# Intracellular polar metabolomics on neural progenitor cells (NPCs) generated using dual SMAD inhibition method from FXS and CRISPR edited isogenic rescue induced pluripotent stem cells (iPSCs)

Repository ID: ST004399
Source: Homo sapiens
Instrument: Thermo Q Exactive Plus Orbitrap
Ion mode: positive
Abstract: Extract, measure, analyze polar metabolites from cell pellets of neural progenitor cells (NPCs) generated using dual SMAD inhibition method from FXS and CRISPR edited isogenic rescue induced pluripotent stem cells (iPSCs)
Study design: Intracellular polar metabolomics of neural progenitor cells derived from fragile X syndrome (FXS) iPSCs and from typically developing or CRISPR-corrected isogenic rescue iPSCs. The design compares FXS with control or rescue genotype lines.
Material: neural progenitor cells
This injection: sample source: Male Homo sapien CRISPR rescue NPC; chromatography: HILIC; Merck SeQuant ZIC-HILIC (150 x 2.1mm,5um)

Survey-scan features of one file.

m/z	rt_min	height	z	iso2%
204.134	9.28	1.1e5	-	-
254.149	9.28	9.6e4	-	-
268.123	9.28	8.4e4	-	-
106.100	9.28	8.3e4	-	-
161.128	9.28	7.9e4	-	-
119.085	9.28	7.7e4	-	-
114.103	9.30	4.9e5	-	-
330.073	9.30	2.8e5	-	-
146.165	9.30	2.6e5	-	-
193.154	9.30	1.5e5	-	-
209.149	9.30	1.5e5	-	-
241.985	9.30	1.4e5	-	-
132.149	9.30	1.2e5	-	-
156.113	9.30	1.0e5	-	-
146.129	9.30	9.3e4	-	-
136.056	9.30	8.7e4	-	-
188.139	9.30	7.5e4	-	-
180.138	9.30	5.4e4	-	-
277.139	9.33	1.1e5	-	-
220.999	9.33	9.1e4	-	-
212.212	9.33	9.0e4	-	-
218.150	9.33	8.9e4	-	-
241.031	9.33	8.8e4	-	-
126.103	9.35	6.0e5	-	-
220.003	9.35	5.9e5	-	-
343.012	9.35	5.6e5	-	-
70.066	9.35	4.1e5	-	-
164.118	9.35	3.4e5	-	-
466.020	9.35	3.3e5	-	-
305.027	9.35	2.4e5	-	-
159.149	9.35	2.0e5	-	-
144.113	9.35	1.6e5	-	-
170.129	9.35	1.6e5	-	-
120.966	9.35	1.4e5	-	-
187.071	9.35	1.1e5	-	-
207.113	9.35	1.1e5	-	-
73.077	9.35	9.7e4	-	-
262.151	9.35	9.4e4	-	-
198.123	9.35	7.9e4	-	-
233.092	9.35	7.4e4	-	-
